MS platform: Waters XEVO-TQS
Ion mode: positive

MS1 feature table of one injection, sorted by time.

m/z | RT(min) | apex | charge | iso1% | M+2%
112.360 | 9.74 | 4.8e6 | - | - | -
127.666 | 9.74 | 3.8e6 | - | - | -
110.503 | 9.74 | 3.6e6 | - | - | -
122.222 | 9.74 | 2.9e6 | - | - | -
82.580 | 9.74 | 2.5e6 | - | - | -
122.286 | 9.74 | 2.3e6 | - | - | -
121.902 | 9.74 | 1.8e6 | - | - | -
85.077 | 9.77 | 5.8e6 | - | - | -
128.114 | 9.77 | 5.5e6 | - | - | -
140.026 | 9.77 | 3.9e6 | - | - | -
194.011 | 9.77 | 3.6e6 | - | - | -
101.344 | 9.77 | 3.2e6 | - | - | -
139.257 | 9.77 | 3.1e6 | - | - | -
110.182 | 9.77 | 2.7e6 | - | - | -
139.193 | 9.77 | 2.7e6 | - | - | -
85.333 | 9.77 | 2.7e6 | - | - | -
109.158 | 9.77 | 2.7e6 | - | - | -
156.164 | 9.77 | 2.3e6 | - | - | -
141.883 | 9.81 | 3.0e6 | - | - | -
142.267 | 9.81 | 2.4e6 | - | - | -
123.887 | 9.81 | 2.4e6 | - | - | -
130.996 | 9.87 | 2.6e7 | - | - | -
131.188 | 9.87 | 2.4e7 | - | - | -
130.932 | 9.87 | 2.4e7 | - | - | -
130.740 | 9.87 | 2.3e7 | - | - | -
130.676 | 9.87 | 2.2e7 | - | - | -
130.548 | 9.87 | 1.7e7 | - | - | -
86.935 | 9.87 | 7.4e6 | - | - | -
130.484 | 9.87 | 5.3e6 | - | - | -
